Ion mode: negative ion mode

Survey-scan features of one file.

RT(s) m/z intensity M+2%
55 323.028 8.7e1 -
56 911.045 1.5e3 -
56 341.107 1.0e3 -
56 913.043 6.7e2 -
56 563.935 7.9e1 -
56 439.668 5.5e1 -
57 608.020 1.3e2 -
57 300.944 3.0e1 -
57 377.082 2.7e1 -
58 133.012 3.5e2 -
58 115.003 2.5e2 -
58 540.054 8.2e1 -
58 601.007 5.7e1 -
59 100.968 1.5e2 -
59 196.971 7.7e1 -
59 617.971 4.1e1 -
60 528.043 5.7e1 -
62 164.893 2.9e1 -
63 218.906 6.5e1 -
64 322.952 9.3e1 -
64 142.999 3.4e1 -
65 214.901 7.8e1 -
65 260.897 4.8e1 -
66 215.907 6.9e1 -
66 212.903 4.8e1 -
66 406.786 4.3e1 -
66 258.896 3.6e1 -
66 618.986 3.0e1 -
67 214.904 8.4e1 -
67 402.782 4.5e1 -
67 320.953 3.7e1 -
67 216.976 3.3e1 -
67 144.897 2.7e1 -
68 216.903 1.3e2 -
68 322.957 9.1e1 54
68 210.905 7.1e1 -
68 400.782 4.6e1 -
68 404.788 4.4e1 -
68 403.786 4.2e1 -
68 405.783 2.8e1 -
69 215.904 5.5e1 -
69 262.936 4.7e1 -
69 399.786 2.9e1 -
71 246.939 3.9e1 -
73 142.997 2.8e1 -
74 643.176 9.8e1 -
75 161.892 4.4e1 -
75 122.969 4.2e1 -
78 424.025 1.3e3 -
78 423.032 1.1e3 -
79 422.021 1.8e3 -
79 164.894 5.4e1 -
80 246.936 5.0e1 -
80 234.913 4.3e1 -
80 228.916 2.7e1 -
81 156.893 5.1e1 -
81 562.914 2.7e1 -
82 450.055 4.9e1 -
82 404.944 4.2e1 -
83 248.939 4.8e1 -
85 272.090 5.5e1 -
86 306.076 9.9e1 -
87 402.946 5.3e1 -
87 460.792 4.6e1 -
87 361.995 4.5e1 -
87 461.796 3.4e1 -
87 247.938 2.9e1 -
88 799.045 6.4e1 -
88 246.935 4.6e1 -
88 129.020 3.5e1 -
88 1236.097 3.4e1 -
89 191.019 1.6e2 -
89 540.052 1.5e2 -
89 1180.182 1.1e2 -
90 683.988 3.5e2 60
90 111.009 2.2e2 -
90 1099.146 1.5e2 -
90 675.986 1.1e2 -
90 317.902 1.1e2 -
90 314.900 9.0e1 -
90 320.903 8.8e1 -
90 404.948 8.3e1 -
90 406.949 7.9e1 -
90 160.892 7.0e1 -
90 159.894 6.4e1 -
90 671.987 5.8e1 -
90 156.896 5.7e1 -
90 161.893 5.3e1 -
90 250.942 5.3e1 -
90 403.947 4.8e1 -
90 811.859 3.7e1 -
90 754.941 3.5e1 -
90 466.795 3.0e1 -
90 805.863 2.9e1 -
91 1121.038 3.8e2 72
91 318.900 2.3e2 -
91 680.981 1.8e2 24
91 316.901 1.5e2 -
91 315.899 1.4e2 -
91 312.901 1.3e2 -
